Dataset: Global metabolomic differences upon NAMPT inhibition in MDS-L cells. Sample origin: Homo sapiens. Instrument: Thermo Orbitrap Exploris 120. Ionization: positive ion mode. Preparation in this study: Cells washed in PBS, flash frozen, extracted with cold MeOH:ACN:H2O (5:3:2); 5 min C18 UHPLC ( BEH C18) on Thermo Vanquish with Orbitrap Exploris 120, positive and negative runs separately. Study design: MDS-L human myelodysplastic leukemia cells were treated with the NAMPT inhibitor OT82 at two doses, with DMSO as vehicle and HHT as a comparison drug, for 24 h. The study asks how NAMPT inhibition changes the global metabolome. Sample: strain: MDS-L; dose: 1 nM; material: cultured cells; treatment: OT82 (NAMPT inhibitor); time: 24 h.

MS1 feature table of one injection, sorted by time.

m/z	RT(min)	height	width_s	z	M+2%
174.128	0.72	1.1e5	66	-	-
750.555	0.72	3.7e4	4	-	-
83.060	0.73	9.1e4	6	-	-
450.712	0.73	9.0e4	5	-	-
558.640	0.73	5.6e4	3	-	-
522.713	0.73	5.4e4	4	-	-
534.647	0.73	7.9e4	5	-	-
650.565	0.73	7.1e4	4	-	-
590.656	0.73	6.1e4	4	-	-
500.681	0.73	5.1e4	3	-	-
98.920	0.73	4.6e4	4	-	-
556.643	0.73	3.9e4	4	-	-
592.606	0.74	6.8e4	5	-	-
320.771	0.74	6.0e4	4	-	-
452.662	0.74	5.2e4	3	-	-
752.552	0.74	4.3e4	2	-	-
810.511	0.74	4.1e4	4	-	-
462.712	0.74	3.7e4	2	-	-
666.525	0.74	1.3e5	3	-	-
508.624	0.74	1.3e5	4	-	-
664.528	0.74	1.3e5	4	-	-
187.126	0.74	7.3e4	55	-	-
708.523	0.74	6.5e4	4	-	-
510.621	0.74	5.7e4	3	-	-
692.596	0.74	5.5e4	5	-	-
586.615	0.74	5.3e4	4	-	-
726.481	0.74	5.2e4	2	-	-
674.591	0.74	5.1e4	4	-	-
550.656	0.74	4.9e4	2	-	-
866.426	0.74	4.8e4	3	-	-
288.769	0.74	4.2e4	2	-	-
610.612	0.74	4.0e4	2	-	-
394.751	0.74	3.8e4	4	-	-
606.570	0.75	2.5e5	4	-	-
604.573	0.75	1.7e5	4	-	-
610.564	0.75	1.2e5	4	-	-
552.605	0.75	1.1e5	4	-	-
566.582	0.75	9.3e4	4	-	-
750.508	0.75	8.9e4	4	-	-
624.541	0.75	8.9e4	3	-	-
622.544	0.75	8.5e4	4	-	-
780.445	0.75	8.3e4	3	-	-
520.670	0.75	6.6e4	4	-	-
620.547	0.75	6.6e4	4	-	-
746.513	0.75	6.3e4	4	-	-
334.748	0.75	5.9e4	5	-	-
502.633	0.75	5.8e4	4	-	-
448.715	0.75	5.8e4	4	-	-
452.710	0.75	5.8e4	4	-	-
602.576	0.75	5.7e4	4	-	-
626.538	0.75	5.3e4	4	-	-
682.500	0.75	5.2e4	3	-	-
686.558	0.75	5.2e4	3	-	-
612.561	0.75	4.8e4	3	-	-
868.422	0.75	4.7e4	2	-	-
568.579	0.75	4.6e4	3	-	-
752.505	0.75	4.2e4	2	-	-
276.789	0.75	4.0e4	4	-	-
154.880	0.75	3.8e4	2	-	-
438.685	0.75	3.7e4	2	-	-
800.414	0.75	3.1e4	2	-	-
548.611	0.75	3.7e5	4	-	-
444.674	0.75	1.1e5	4	-	-
782.443	0.75	1.0e5	3	-	-
662.531	0.75	9.7e4	4	-	-
628.599	0.75	9.5e4	4	-	-
668.523	0.75	8.9e4	3	-	-
724.484	0.75	8.4e4	4	-	-
578.629	0.75	7.8e4	5	-	-
636.588	0.75	7.6e4	5	-	-
694.546	0.75	7.4e4	4	-	-
722.487	0.75	7.2e4	2	-	-
784.440	0.75	6.4e4	3	-	-
846.440	0.75	5.9e4	3	-	-
680.503	0.75	5.9e4	3	-	-
216.833	0.75	5.4e4	4	-	-
798.417	0.75	4.9e4	2	-	-
684.497	0.75	4.9e4	1	-	-
670.520	0.75	4.7e4	2	-	-
404.686	0.75	4.7e4	3	-	-
638.632	0.75	4.3e4	4	-	-
464.642	0.75	4.3e4	1	-	-
786.437	0.75	4.2e4	2	-	-
784.487	0.75	4.1e4	3	-	-
696.543	0.75	3.6e4	2	-	-
644.573	0.75	3.5e4	3	-	-
562.588	0.75	9.7e4	4	-	-
748.510	0.75	9.6e4	4	-	-
175.090	0.75	9.2e4	65	-	-
706.526	0.75	9.1e4	4	-	-
844.443	0.75	8.2e4	4	-	-
842.446	0.75	7.2e4	4	-	-
344.797	0.75	6.0e4	4	-	-
202.856	0.75	5.9e4	4	-	-
860.416	0.75	5.4e4	3	-	-
390.757	0.75	5.2e4	4	-	-
612.638	0.75	5.0e4	4	-	-
406.683	0.75	5.0e4	2	-	-
864.429	0.75	4.7e4	3	-	-
554.602	0.75	4.3e4	1	-	-
766.482	0.75	4.0e4	2	-	-
552.653	0.75	3.4e4	4	-	-
564.585	0.76	1.2e5	4	-	-
846.488	0.76	3.6e4	3	-	-
786.484	0.76	4.7e4	3	-	-
778.450	0.76	3.3e4	2	-	-
113.071	0.77	6.9e4	17	-	-
156.077	0.77	2.7e4	3	-	-
133.061	0.78	4.3e4	6	-	-
431.996	0.78	3.8e4	2	-	-
74.096	0.78	2.7e5	28	-	-
178.993	0.78	7.0e4	4	-	-
179.064	0.78	3.2e4	29	-	-
370.052	0.78	3.1e4	3	-	-
106.050	0.78	2.9e4	3	-	-
156.102	0.78	2.6e4	31	-	-
326.014	0.79	5.4e4	5	-	-
664.703	0.79	4.5e4	2	-	-
305.949	0.79	3.6e4	2	-	-
260.870	0.79	3.3e4	2	-	-
642.721	0.79	2.9e4	2	-	-
268.821	0.79	5.8e4	6	-	-
724.707	0.79	5.3e4	1	-	-
644.766	0.79	4.9e4	2	-	-
336.944	0.79	3.9e4	2	-	-
352.803	0.79	3.8e4	5	-	-
99.989	0.79	3.1e4	2	-	-
702.724	0.79	3.0e4	1	-	-
502.825	0.80	2.9e5	2	-	-
622.784	0.80	1.4e5	2	-	-
518.799	0.80	4.4e4	2	-	-
720.761	0.80	4.3e4	2	-	-
496.817	0.80	3.6e4	2	-	-
270.818	0.80	3.1e4	5	-	-
240.925	0.80	4.3e5	2	-	-
480.843	0.80	2.1e5	2	-	-
360.884	0.80	1.9e5	2	-	-
600.802	0.80	1.7e5	2	-	-
157.026	0.80	1.0e5	2	-	-
126.022	0.80	6.9e4	3	-	-
742.743	0.80	6.9e4	2	-	-
698.779	0.80	5.9e4	2	-	-
117.074	0.80	5.1e4	5	-	-
152.071	0.80	4.7e4	5	-	-
145.026	0.80	3.3e4	2	-	-
313.889	0.80	3.2e4	5	-	-
352.055	0.80	2.5e5	2	1	-
102.055	0.80	1.8e5	67	-	-
450.032	0.80	1.6e5	1	-	-
144.982	0.80	1.2e5	1	-	-
458.861	0.80	1.2e5	2	-	-
613.160	0.80	6.9e4	2	-	-
472.014	0.80	6.7e4	2	-	-
338.902	0.80	6.7e4	2	-	-
578.820	0.80	6.2e4	2	-	-
146.980	0.80	6.0e4	1	-	-
72.081	0.80	4.8e4	2	-	-
346.047	0.80	4.6e4	1	-	-
275.935	0.80	4.2e4	5	-	-
241.155	0.80	4.2e4	1	-	-
676.797	0.80	3.9e4	1	-	-
119.090	0.80	3.7e4	4	-	-
202.180	0.80	3.3e4	2	-	-
101.079	0.80	3.1e4	25	-	-
348.857	0.80	3.0e4	1	-	-
159.157	0.80	2.9e4	3	-	-
131.010	0.80	2.8e4	2	-	-
343.212	0.81	3.8e5	67	-	-
307.083	0.81	2.7e5	2	2	-
349.118	0.81	2.6e5	1	-	-
448.291	0.81	1.4e5	1	-	-
291.907	0.81	1.1e5	6	-	-
198.087	0.81	9.1e4	1	-	-
102.092	0.81	6.7e4	19	-	-
362.226	0.81	4.3e4	61	-	-
392.821	0.81	4.2e4	4	-	-
293.907	0.81	3.9e4	6	-	-
162.076	0.81	3.5e4	4	-	-
139.050	0.81	3.4e4	1	-	-
154.086	0.81	3.2e4	2	-	-
490.798	0.81	2.7e4	3	-	-
150.058	0.81	4.6e5	1	-	-
198.037	0.81	2.4e5	1	-	-
158.045	0.81	1.5e5	1	-	-
220.019	0.81	1.4e5	1	-	-
134.045	0.81	1.3e5	2	-	-
166.053	0.81	1.2e5	2	-	-
165.055	0.81	1.2e5	1	-	-
215.016	0.81	1.1e5	1	-	-
220.118	0.81	1.0e5	2	-	-
133.032	0.81	6.0e4	1	-	-
370.839	0.81	5.1e4	4	-	-
236.998	0.81	5.0e4	1	-	-
218.139	0.81	5.0e4	2	-	-
133.927	0.81	4.3e4	10	-	-
146.027	0.81	4.2e4	2	-	-
339.978	0.81	3.7e4	1	-	-
512.780	0.81	3.2e4	3	-	-
81.017	0.81	2.9e4	3	-	-
317.996	0.81	2.6e4	1	-	-
84.045	0.82	2.1e5	66	-	-
229.907	0.82	1.5e5	6	-	-
251.889	0.82	7.4e4	5	-	-
272.862	0.82	4.5e4	5	-	-
195.123	0.82	3.1e4	4	-	-
188.035	0.82	3.0e4	2	-	-
173.960	0.82	2.7e4	6	-	-
201.927	0.83	1.4e5	5	-	-
146.165	0.83	1.3e5	3	-	-
231.904	0.83	4.4e4	6	-	-
131.930	0.83	1.3e5	12	-	-
151.937	0.83	4.2e4	9	-	-
133.930	0.83	3.8e4	10	-	-
330.821	0.83	3.4e4	7	-	-
174.953	0.84	2.3e5	9	-	-
176.952	0.84	6.0e4	9	-	-
145.097	0.84	2.7e4	11	-	-
174.957	0.84	1.9e5	11	-	-
175.955	0.84	1.1e5	9	-	-
170.961	0.84	3.8e4	12	-	-
178.949	0.84	3.3e4	11	-	-
266.885	0.84	2.6e4	2	-	-
149.940	0.84	1.3e5	8	-	-
203.975	0.84	4.8e4	7	-	-
246.909	0.84	2.7e4	8	-	-
228.899	0.85	4.6e4	7	-	-
151.941	0.85	3.1e4	9	-	-
171.959	0.85	2.8e4	10	-	-
450.019	0.86	7.6e4	6	-	-
203.007	0.86	3.2e4	12	-	-
428.037	0.86	2.7e5	13	1	-
176.954	0.86	3.8e4	11	-	-
158.998	0.86	3.3e4	6	-	-
195.930	0.86	2.9e4	18	-	-
90.008	0.87	7.0e4	2	-	-
218.984	0.87	6.3e4	17	-	-
145.990	0.87	3.9e4	8	-	-
177.008	0.87	3.1e4	6	-	-
168.983	0.87	5.2e4	8	-	-
211.941	0.88	1.3e5	19	-	-
182.029	0.88	1.1e5	8	-	-
105.520	0.88	8.4e4	14	-	-
110.522	0.88	5.9e4	3	-	-
134.039	0.88	4.1e4	8	-	-
86.026	0.88	3.0e4	9	-	-
224.948	0.88	1.5e5	10	-	-
195.968	0.88	1.1e5	19	-	-
193.930	0.89	2.5e5	21	-	-
330.073	0.89	2.4e5	2	-	-
237.955	0.89	5.8e4	11	-	-
222.112	0.89	4.9e4	9	-	-
90.006	0.89	2.7e4	20	-	-
236.957	0.89	1.6e5	15	-	-
90.008	0.89	8.4e4	2	-	-
177.952	0.89	3.5e4	11	-	-
97.534	0.89	3.2e4	18	-	-
148.043	0.89	2.0e5	2	-	-
166.053	0.89	1.4e5	2	-	-
150.058	0.89	9.7e4	2	-	-
158.045	0.89	7.9e4	2	-	-
613.160	0.89	6.9e4	2	-	-
134.045	0.89	6.0e4	2	-	-
129.055	0.89	5.0e4	6	-	-
183.988	0.89	3.2e4	4	-	-
176.055	0.90	2.4e5	2	-	-
198.037	0.90	1.5e5	2	-	-
234.957	0.90	1.4e5	24	-	-
215.016	0.90	9.0e4	2	-	-
127.979	0.90	6.3e4	9	-	-
220.019	0.90	3.7e4	2	-	-
238.952	0.90	6.2e4	12	-	-
126.987	0.90	5.0e4	15	-	-
194.938	0.90	4.1e4	4	-	-
140.987	0.90	3.9e4	2	-	-
106.520	0.91	6.9e4	7	-	-
212.053	0.91	4.8e4	7	-	-
349.118	0.91	3.9e4	2	-	-
185.983	0.91	1.6e5	53	-	-
190.071	0.91	5.6e4	7	-	-
213.941	0.91	5.5e4	11	-	-
198.087	0.91	2.8e4	4	-	-
448.291	0.92	1.4e5	7	1	-
165.055	0.92	1.1e5	5	-	-
140.996	0.92	7.0e4	18	-	-
162.993	0.92	5.9e4	11	-	-
526.954	0.92	5.0e4	20	-	-
136.076	0.92	4.3e4	6	-	-
136.062	0.92	1.1e5	56	-	-
110.522	0.92	6.9e4	3	-	-
177.958	0.92	6.3e4	16	-	-
101.012	0.92	6.1e4	3	-	-
252.944	0.92	3.3e4	24	-	-
168.066	0.92	3.3e4	58	-	-
163.133	0.92	3.0e4	58	-	-
186.009	0.93	6.0e4	12	-	-
155.081	0.93	3.2e4	13	-	-
183.988	0.93	2.9e4	2	-	-
257.902	0.94	1.2e5	20	-	-
289.966	0.94	4.7e4	13	-	-
119.001	0.94	4.3e4	7	-	-
120.027	0.94	4.0e4	6	-	-
144.982	0.95	1.2e5	14	-	-
214.004	0.95	1.1e5	12	-	-
87.100	0.95	4.8e4	8	-	-
133.099	0.95	3.2e4	8	-	-
196.008	0.95	2.6e4	8	-	-
190.988	0.96	2.5e5	13	-	-
173.977	0.96	6.0e4	14	-	-
142.966	0.96	1.3e5	12	-	-
101.012	0.96	5.1e4	2	-	-
114.027	0.96	3.1e4	43	-	-
91.054	0.96	2.9e4	52	-	-
261.491	0.97	1.1e5	23	-	-
168.013	0.97	8.3e4	11	-	-
112.520	0.97	4.6e4	6	-	-
172.097	0.97	3.2e4	32	-	-
322.077	0.97	1.7e5	7	1	-
110.522	0.97	8.3e4	2	-	-
344.059	0.97	7.2e4	7	-	-
88.503	0.97	3.9e4	7	-	-
119.030	0.97	2.6e4	4	-	-
170.982	0.98	1.4e5	12	-	-
129.055	0.98	6.6e4	5	-	-
101.012	0.98	5.8e4	3	-	-
126.972	0.98	2.2e5	14	-	-
144.957	0.98	8.7e4	51	-	-
100.513	0.98	8.2e4	13	-	-
162.967	0.98	6.8e4	49	-	-
101.010	0.98	4.4e4	3	-	-
84.960	0.98	2.7e4	7	-	-
134.106	0.98	2.7e4	9	-	-
345.894	0.99	7.6e4	32	-	-
327.080	0.99	7.2e4	9	-	-
183.988	0.99	3.2e4	5	-	-
122.068	0.99	4.2e4	55	-	-
305.098	1.00	1.5e5	8	-	-
79.498	1.00	3.2e4	12	-	-
112.520	1.01	6.4e4	2	-	-
69.994	1.01	2.9e4	11	-	-
120.027	1.01	4.6e4	4	-	-
129.055	1.02	5.0e4	3	-	-
183.988	1.03	3.1e4	2	-	-
184.947	1.03	2.6e4	19	-	-
260.391	1.03	5.4e4	12	-	-
110.522	1.03	1.0e5	4	-	-
194.118	1.04	7.0e4	4	-	-
187.959	1.04	2.9e4	5	-	-
162.058	1.05	7.0e4	8	-	-
179.991	1.05	2.7e4	42	-	-
151.097	1.05	3.4e4	11	-	-
218.139	1.07	5.8e4	4	-	-
256.904	1.07	2.7e4	20	-	-
135.970	1.07	2.6e4	28	-	-
110.522	1.07	1.2e5	3	-	-
173.078	1.07	1.1e5	9	-	-
232.980	1.07	8.3e4	6	-	-
259.154	1.07	4.4e4	61	-	-
92.504	1.07	3.2e4	33	-	-
217.957	1.07	2.7e4	3	-	-
203.008	1.08	7.0e4	6	-	-
181.026	1.08	7.8e4	8	-	-
120.027	1.08	3.9e4	7	-	-
153.998	1.09	5.9e4	14	-	-
69.994	1.09	3.1e4	2	-	-
183.988	1.10	3.5e4	5	-	-
167.013	1.11	1.0e5	59	-	-
139.003	1.11	2.8e4	22	-	-
91.006	1.12	2.4e5	48	-	-
112.520	1.12	6.7e4	7	-	-
99.034	1.12	4.2e4	26	-	-
134.973	1.12	3.9e4	31	-	-
135.102	1.12	2.9e4	13	-	-
83.536	1.13	9.9e4	39	-	-
174.944	1.13	4.9e4	7	-	-
301.474	1.13	4.1e4	11	-	-
105.016	1.13	3.3e4	37	-	-
110.522	1.13	1.1e5	6	-	-
183.988	1.13	3.5e4	2	-	-
160.076	1.13	3.0e4	9	-	-
256.938	1.14	2.8e4	25	-	-
91.028	1.14	1.3e5	45	-	-
101.012	1.14	7.2e4	8	-	-
101.060	1.14	4.5e4	14	-	-
405.239	1.15	9.5e4	65	-	-
255.232	1.15	5.5e4	63	-	-
92.522	1.15	4.7e4	43	-	-
183.988	1.15	3.3e4	1	-	-
291.378	1.15	2.6e4	5	-	-
90.009	1.16	1.6e5	16	-	-
157.086	1.16	2.7e4	20	-	-
243.159	1.16	2.6e4	53	-	-
261.891	1.16	2.7e4	2	-	-
145.035	1.17	9.2e4	49	-	-
129.066	1.17	3.4e4	57	-	-
94.546	1.17	2.7e4	33	-	-
111.044	1.17	3.6e4	24	-	-
119.029	1.17	3.0e4	28	-	-
264.381	1.18	3.2e4	1	-	-
173.081	1.18	2.8e4	29	-	-
112.520	1.18	6.1e4	2	-	-
